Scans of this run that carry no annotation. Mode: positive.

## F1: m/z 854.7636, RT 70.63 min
[
184.073	1.00
185.076	0.11
550.491	0.11
551.494	0.11
552.501	0.07
571.465	0.04
572.480	0.08
573.478	0.08
575.500	0.10
576.507	0.18
577.509	0.18
578.522	0.10
579.531	0.07
597.483	0.06
598.488	0.21
599.491	0.26
600.501	0.11
601.509	0.06
]

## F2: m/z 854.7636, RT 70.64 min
[
240.266	0.06
509.505	0.32
510.552	0.51
570.569	0.05
571.526	0.17
572.499	0.33
573.538	0.16
574.502	0.10
575.531	0.08
597.536	0.38
598.532	1.00
599.610	0.29
600.591	0.22
601.604	0.10
610.640	0.08
626.641	0.11
837.954	0.17
838.793	0.34
]

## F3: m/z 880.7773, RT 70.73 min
[
535.552	0.15
536.561	0.23
551.556	0.07
573.563	0.08
574.561	0.13
596.543	0.11
597.554	0.38
598.577	0.75
599.565	0.44
600.559	0.50
601.622	0.23
623.595	0.38
624.592	1.00
625.564	0.50
626.595	0.22
627.651	0.09
863.966	0.13
864.951	0.23
]

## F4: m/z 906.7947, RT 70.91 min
[
95.085	0.06
184.073	1.00
355.260	0.08
551.503	0.27
552.508	0.09
573.485	0.20
574.491	0.09
577.518	0.15
599.501	0.22
600.506	0.08
601.518	0.15
621.484	0.12
623.501	0.20
624.504	0.11
627.533	0.41
628.538	0.22
649.516	0.67
650.520	0.32
]

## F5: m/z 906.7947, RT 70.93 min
[
561.659	0.04
573.518	0.08
574.547	0.05
599.543	0.06
600.571	0.03
621.573	0.05
622.585	0.03
623.563	0.22
624.576	0.05
625.567	0.03
627.670	0.02
628.603	0.01
649.595	0.30
650.591	0.12
651.622	0.02
889.049	0.02
889.843	0.07
906.802	1.00
]

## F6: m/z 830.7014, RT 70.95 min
[
184.013	1.00
509.557	0.05
573.599	0.12
594.700	0.05
634.838	0.02
689.719	0.03
770.924	0.02
811.918	0.03
812.899	0.11
813.944	0.04
]

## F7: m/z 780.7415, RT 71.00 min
[
97.125	0.30
184.073	1.00
191.106	0.51
311.135	0.30
363.994	0.33
477.709	0.28
506.440	0.27
534.478	0.40
670.208	0.34
755.078	0.33
]

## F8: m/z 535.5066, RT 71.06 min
[
135.055	0.10
219.253	0.12
225.228	0.28
237.251	0.25
255.199	0.10
281.248	0.57
283.353	0.12
295.337	0.20
299.204	0.19
307.357	0.35
475.560	0.17
477.283	0.13
499.604	0.11
503.250	0.41
517.576	1.00
518.610	0.29
519.262	0.84
]

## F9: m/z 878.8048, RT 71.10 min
[
576.795	0.02
577.650	0.30
578.643	0.99
579.615	1.00
603.609	0.12
604.660	0.42
605.639	0.47
861.060	0.04
861.876	0.27
]

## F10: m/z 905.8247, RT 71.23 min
[
577.571	0.02
601.574	0.03
603.626	0.11
604.647	0.54
605.612	1.00
606.596	0.75
621.595	0.04
632.687	0.03
649.606	0.03
870.943	0.02
888.032	0.05
888.862	0.32
]

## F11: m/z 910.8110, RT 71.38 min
[
240.284	0.04
311.146	0.04
563.588	0.34
564.576	1.00
565.587	0.87
609.708	0.05
610.680	0.11
611.612	0.15
625.565	0.14
626.559	0.32
627.559	0.34
628.527	0.05
650.664	0.05
651.574	0.13
652.607	0.42
653.573	0.58
892.885	0.07
893.842	0.92
]

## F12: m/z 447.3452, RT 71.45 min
[
83.085	0.03
85.036	0.20
99.017	0.16
141.053	0.71
148.929	0.06
289.116	1.00
307.199	0.33
429.323	0.04
431.292	0.02
]

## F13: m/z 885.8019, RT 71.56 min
[
537.602	0.26
538.579	0.40
563.594	0.03
564.594	0.06
579.590	0.03
601.592	0.07
602.551	0.03
603.595	0.03
611.630	0.10
612.627	0.20
625.595	0.03
626.592	0.09
627.585	0.03
628.621	0.05
629.700	0.04
867.297	0.03
868.232	0.17
868.872	1.00
]

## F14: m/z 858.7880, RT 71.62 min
[
125.000	0.03
136.102	0.03
184.073	1.00
185.077	0.25
186.077	0.10
190.234	0.02
448.866	0.03
478.886	0.02
488.170	0.03
519.979	0.03
543.018	0.03
556.076	0.03
628.315	0.02
691.668	0.03
734.490	0.02
852.951	0.03
]

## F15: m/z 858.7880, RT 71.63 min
[
184.098	0.05
240.229	0.10
241.237	0.07
537.655	0.41
538.708	0.61
574.725	0.06
575.586	0.11
576.611	0.21
577.666	0.12
585.699	0.05
586.721	0.11
600.591	0.05
601.619	0.43
602.632	1.00
603.633	0.16
840.973	0.05
841.957	0.24
842.871	0.67
]

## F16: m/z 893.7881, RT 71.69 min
[
313.188	0.14
369.262	0.04
563.567	1.00
579.583	0.06
591.577	0.10
592.585	0.11
593.599	0.15
594.589	0.12
605.632	0.06
606.545	0.08
607.613	0.05
611.586	0.50
619.631	0.05
637.629	0.06
651.597	0.27
653.615	0.17
875.827	0.10
876.819	0.07
]

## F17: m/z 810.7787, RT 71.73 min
[
509.539	0.14
510.505	0.22
511.558	0.22
523.627	0.10
535.585	0.16
536.583	0.49
537.561	1.00
538.580	0.26
539.656	0.22
550.600	0.07
551.528	0.27
563.630	0.08
564.607	0.35
565.594	0.51
751.708	0.15
792.196	0.11
793.105	0.38
793.820	0.81
]

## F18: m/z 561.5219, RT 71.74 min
[
123.020	0.06
125.084	0.05
135.100	0.05
137.032	0.07
149.050	0.05
151.148	0.06
177.104	0.05
179.117	0.05
191.185	0.05
237.141	0.05
263.244	0.05
289.251	0.19
305.318	0.08
307.294	0.33
319.261	0.06
333.364	0.04
351.366	0.05
543.652	1.00
]

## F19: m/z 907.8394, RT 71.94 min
[
577.593	0.05
578.676	0.11
579.607	0.17
580.597	0.10
603.613	0.07
604.640	0.31
605.633	0.67
606.634	0.93
607.615	1.00
608.607	0.78
632.625	0.07
633.625	0.12
634.628	0.12
889.966	0.04
890.899	0.32
907.852	0.04
]

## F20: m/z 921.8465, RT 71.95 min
[
577.608	0.51
579.644	0.44
589.693	0.16
591.603	0.18
592.750	0.26
593.672	0.32
605.686	0.49
620.651	0.14
621.772	0.14
622.751	0.19
637.782	0.16
638.750	0.15
639.813	0.19
861.852	0.16
865.898	1.00
903.039	0.16
904.012	0.70
904.985	0.27
]

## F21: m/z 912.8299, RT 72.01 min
[
95.085	0.47
115.853	0.31
142.997	0.30
257.065	0.30
287.238	0.44
350.663	0.27
382.219	0.31
412.235	0.29
546.498	0.28
604.522	0.53
605.533	0.60
606.553	0.95
607.558	1.00
627.531	0.78
628.531	0.64
629.536	0.85
772.278	0.30
858.287	0.38
]

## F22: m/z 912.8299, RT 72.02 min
[
563.644	0.35
565.674	0.20
566.663	0.52
567.662	0.43
613.663	0.12
625.648	0.07
626.634	0.24
627.648	0.32
628.663	0.14
629.670	0.14
638.706	0.04
639.690	0.10
653.681	0.08
654.667	0.16
655.685	0.25
894.249	0.04
895.276	0.11
895.949	1.00
]

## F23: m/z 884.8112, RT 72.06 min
[
240.262	0.08
268.281	0.06
577.663	0.03
579.733	0.03
599.622	0.84
600.626	0.19
601.645	0.24
602.656	0.12
605.724	0.03
627.640	1.00
628.664	0.17
866.030	0.02
867.006	0.03
867.891	0.09
]

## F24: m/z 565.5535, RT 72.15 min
[
123.116	0.25
127.034	0.26
141.162	0.21
151.154	0.19
155.147	0.35
169.101	0.26
183.188	0.21
197.224	0.19
225.249	0.26
253.242	0.58
263.318	0.19
267.309	0.18
281.265	1.00
297.331	0.38
325.341	0.25
507.513	0.23
547.498	0.99
548.557	0.79
]

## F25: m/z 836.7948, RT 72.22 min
[
535.648	0.03
536.648	0.04
537.688	0.43
549.658	0.09
550.616	0.03
551.698	0.25
553.490	0.03
562.837	0.03
563.648	1.00
565.736	0.12
577.662	0.23
578.723	0.17
579.691	0.17
580.746	0.03
591.785	0.09
777.783	0.03
818.929	0.28
819.886	0.42
]

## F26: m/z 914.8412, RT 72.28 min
[
565.645	0.10
566.611	0.26
567.603	0.26
592.661	0.02
612.615	0.06
613.608	0.06
626.613	0.02
629.678	0.02
640.671	0.05
641.665	0.08
655.674	0.03
897.819	1.00
]

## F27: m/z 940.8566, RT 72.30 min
[
315.246	0.02
591.668	0.09
592.643	0.28
593.632	0.27
607.609	0.05
612.638	0.02
613.607	0.02
639.673	0.03
640.675	0.11
641.648	0.10
652.623	0.03
653.615	0.03
655.610	0.08
656.627	0.04
880.728	0.02
922.066	0.04
923.087	0.11
923.916	1.00
]

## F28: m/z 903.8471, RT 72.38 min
[
575.555	0.02
576.657	0.02
577.634	0.02
578.647	0.04
580.746	0.03
601.550	0.02
602.594	0.11
603.643	0.44
604.589	1.00
605.648	0.03
606.710	0.04
630.646	0.04
843.863	0.02
846.101	0.02
868.972	0.04
885.812	0.08
886.857	0.32
]

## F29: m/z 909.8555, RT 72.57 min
[
553.644	0.03
577.662	0.03
578.644	0.10
579.619	0.22
580.658	0.16
581.645	0.12
582.637	0.07
605.706	0.12
606.678	0.51
607.661	1.00
608.637	0.86
609.641	0.39
610.656	0.27
634.678	0.11
635.696	0.24
636.684	0.19
892.029	0.04
892.951	0.11
]

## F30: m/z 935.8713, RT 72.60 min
[
578.609	0.20
579.597	0.30
580.613	0.17
604.636	0.18
605.649	0.46
606.631	0.52
607.654	0.55
608.646	0.34
632.694	0.32
633.677	0.66
634.661	0.91
635.679	1.00
636.668	0.63
660.678	0.15
661.684	0.26
662.688	0.28
917.936	0.17
918.913	0.47
]

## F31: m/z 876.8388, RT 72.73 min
[
549.647	0.03
575.593	0.06
577.616	1.00
579.740	0.03
591.758	0.02
603.639	0.47
605.660	0.05
859.286	0.03
859.913	0.16
]

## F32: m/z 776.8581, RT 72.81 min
[
169.108	0.03
183.104	0.03
184.042	0.02
392.425	0.03
757.758	0.03
758.954	0.19
759.874	1.00
]

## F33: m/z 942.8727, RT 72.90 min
[
593.674	0.09
594.689	0.30
595.677	0.30
613.668	0.02
620.727	0.03
621.687	0.03
627.686	0.02
640.749	0.06
641.675	0.07
643.796	0.04
654.730	0.02
655.683	0.03
657.750	0.03
668.717	0.04
669.783	0.05
924.106	0.04
925.163	0.13
925.946	1.00
]

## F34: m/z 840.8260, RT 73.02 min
[
131.844	0.73
139.147	0.85
245.723	0.74
258.728	0.78
407.776	0.83
431.773	0.87
520.074	0.77
559.435	0.82
745.755	0.81
828.113	1.00
]

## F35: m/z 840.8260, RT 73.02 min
[
184.084	0.11
227.151	0.08
300.374	0.07
503.542	0.08
552.601	0.11
558.576	0.07
559.669	0.10
566.660	0.32
567.722	0.23
756.878	0.07
764.550	0.09
780.599	0.16
782.725	0.09
805.638	0.13
812.207	0.11
822.199	0.11
823.007	1.00
824.015	0.30
]

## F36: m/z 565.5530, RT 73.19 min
[
155.187	0.27
169.199	0.28
239.210	0.34
253.241	0.45
281.332	0.60
297.320	0.40
309.352	1.00
547.622	0.40
548.590	0.45
]

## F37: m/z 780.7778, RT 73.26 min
[
95.085	0.47
116.076	0.33
123.048	0.35
127.105	0.32
161.948	0.33
163.874	0.30
184.073	1.00
243.204	0.33
252.171	0.30
283.259	0.54
311.294	0.40
350.866	0.33
388.290	0.45
456.106	0.35
507.514	0.70
577.202	0.39
601.026	0.35
701.207	0.32
]

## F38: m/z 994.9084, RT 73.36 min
[
611.564	0.05
627.627	0.03
645.767	0.02
647.639	0.41
648.667	0.05
649.729	0.05
673.767	0.02
693.755	0.03
695.728	0.05
721.667	0.09
934.652	0.02
977.826	1.00
]

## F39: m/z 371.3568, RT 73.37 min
[
136.022	0.52
148.038	0.50
162.045	0.58
190.096	0.55
205.166	0.46
217.207	0.47
234.204	0.70
235.147	0.55
244.175	0.86
245.159	0.71
259.157	1.00
260.263	0.47
261.264	0.47
288.254	0.47
289.276	0.71
314.086	0.54
353.247	0.63
355.160	0.58
]

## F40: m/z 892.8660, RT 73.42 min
[
110.008	0.37
148.157	0.46
158.195	0.50
184.074	0.72
201.127	1.00
202.129	0.80
219.140	0.43
248.210	0.38
357.036	0.52
464.662	0.50
489.221	0.48
591.544	0.53
641.882	0.47
646.157	0.41
669.205	0.44
690.359	0.52
]

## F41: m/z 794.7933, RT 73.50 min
[
158.040	0.03
168.855	0.02
177.851	0.03
184.073	1.00
220.868	0.02
226.014	0.03
299.295	0.03
325.308	0.07
353.339	0.06
400.687	0.03
450.527	0.03
479.485	0.05
507.511	0.04
521.460	0.03
549.484	0.03
]

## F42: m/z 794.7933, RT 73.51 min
[
297.336	0.29
311.289	0.18
325.324	0.63
339.316	0.19
353.366	0.79
367.362	0.13
381.407	0.43
409.421	0.34
423.479	0.37
437.534	0.19
451.498	0.51
465.489	0.20
479.502	1.00
507.569	0.96
521.559	0.26
535.622	0.56
776.610	0.08
777.646	0.10
]

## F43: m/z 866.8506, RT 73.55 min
[
444.436	0.12
538.557	0.09
565.660	0.14
566.589	0.22
580.626	0.10
585.755	0.10
593.668	0.38
594.602	0.99
608.636	0.12
611.526	0.11
791.864	0.08
807.339	0.11
807.988	0.09
809.926	0.13
839.927	0.15
849.281	0.29
849.998	1.00
850.920	0.23
]

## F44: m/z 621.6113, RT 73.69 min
[
127.135	0.13
169.201	0.25
183.133	0.13
211.125	0.19
225.228	0.14
271.170	0.11
282.340	0.11
309.348	0.17
325.271	0.14
337.415	0.13
365.382	0.42
565.219	0.60
567.370	0.12
576.658	0.11
585.764	0.17
603.556	0.90
604.598	1.00
605.388	0.15
]

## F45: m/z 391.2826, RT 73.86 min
[
71.040	0.14
113.006	0.30
148.892	1.00
166.918	0.22
261.057	0.20
279.078	1.00
373.379	0.13
374.271	0.02
]

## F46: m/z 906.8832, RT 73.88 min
[
93.121	0.06
95.085	0.07
109.101	0.11
175.111	0.17
184.073	1.00
261.205	0.06
318.934	0.06
341.781	0.07
428.187	0.06
495.861	0.06
526.404	0.06
605.547	0.13
606.549	0.41
607.564	0.11
608.573	0.20
634.589	0.13
715.941	0.06
889.698	0.06
]

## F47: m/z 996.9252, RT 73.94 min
[
313.352	0.03
611.676	0.03
647.872	0.04
649.736	0.42
675.818	0.11
695.861	0.05
723.854	0.15
745.710	0.05
842.760	0.04
857.708	0.03
923.097	0.04
939.301	0.05
955.325	0.03
961.159	0.05
978.194	0.05
979.193	0.34
980.070	1.00
980.833	0.10
]

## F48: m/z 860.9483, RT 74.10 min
[
183.122	0.02
253.314	0.02
842.439	0.05
843.810	1.00
]

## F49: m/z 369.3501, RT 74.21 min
[
135.013	0.57
147.030	0.53
149.029	0.31
161.041	0.63
175.056	0.40
189.108	0.60
203.110	0.63
215.132	0.41
217.118	0.31
219.121	0.31
229.136	0.39
233.192	0.74
243.145	1.00
247.167	0.33
257.260	0.59
259.207	0.60
273.207	0.49
287.234	0.74
]

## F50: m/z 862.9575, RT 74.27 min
[
339.343	0.03
539.735	0.03
547.382	0.03
551.694	0.02
563.737	0.06
577.059	0.02
577.676	0.05
578.870	0.02
589.697	0.05
591.918	0.03
603.857	0.04
647.200	0.02
803.000	0.05
803.966	0.03
844.058	0.05
844.804	0.15
845.933	1.00
846.734	0.04
]

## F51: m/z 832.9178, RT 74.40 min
[
97.927	0.02
99.130	0.02
124.999	0.02
184.073	1.00
185.077	0.15
186.078	0.04
217.982	0.03
224.182	0.03
281.051	0.03
299.058	0.03
356.045	0.02
367.170	0.02
427.826	0.02
462.700	0.02
645.607	0.02
737.952	0.02
]

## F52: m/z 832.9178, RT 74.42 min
[
183.989	0.27
185.163	0.04
281.043	0.06
355.063	0.29
356.145	0.17
426.468	0.04
430.091	0.04
533.588	0.04
535.426	0.05
575.729	0.06
622.427	0.05
772.706	0.05
797.841	0.09
803.172	0.06
814.821	0.44
815.501	0.31
816.104	0.31
832.910	1.00
]

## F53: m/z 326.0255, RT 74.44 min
[
127.065	0.04
128.054	0.04
196.175	0.05
197.104	0.04
207.093	0.05
220.255	0.05
248.078	0.07
250.946	0.14
265.987	1.00
267.030	0.59
268.156	0.18
281.251	0.07
283.199	0.04
284.177	0.15
291.234	0.08
307.305	0.16
308.162	0.45
309.244	0.35
]

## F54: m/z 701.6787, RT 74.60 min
[
163.090	0.06
179.148	0.06
233.173	0.09
247.235	0.08
289.315	0.09
293.299	0.06
323.351	0.07
351.306	0.07
373.374	0.40
391.390	0.74
392.455	0.06
401.474	0.63
419.387	1.00
503.402	0.07
641.723	0.07
643.664	0.06
683.708	0.48
684.632	0.26
]

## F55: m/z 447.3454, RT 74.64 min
[
83.040	0.02
85.050	0.21
99.028	0.17
141.013	0.79
148.962	0.06
289.144	1.00
307.164	0.32
429.305	0.03
]

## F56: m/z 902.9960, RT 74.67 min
[
209.246	0.02
211.137	0.02
603.578	0.19
605.875	0.02
665.791	0.03
666.903	0.07
884.280	0.06
885.835	1.00
]

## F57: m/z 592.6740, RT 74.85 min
[
591.662	0.14
592.261	0.01
592.392	0.01
592.483	0.01
592.522	0.01
592.674	1.00
]

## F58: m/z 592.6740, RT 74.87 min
[
574.652	0.61
575.572	1.00
585.107	0.37
]

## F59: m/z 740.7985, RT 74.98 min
[
739.788	0.11
740.799	1.00
741.070	0.01
741.252	0.01
]

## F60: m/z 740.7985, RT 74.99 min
[
681.604	0.41
722.750	0.59
723.759	1.00
724.865	0.25
]

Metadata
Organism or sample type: Homo sapiens
MS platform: LTQ Orbitrap Velos
Treatment: MERS-CoV delta4b mutant infection
Method: lipidomics, positive mode
Material: Calu-3 2B4 cells
Time: 24 hours
Project: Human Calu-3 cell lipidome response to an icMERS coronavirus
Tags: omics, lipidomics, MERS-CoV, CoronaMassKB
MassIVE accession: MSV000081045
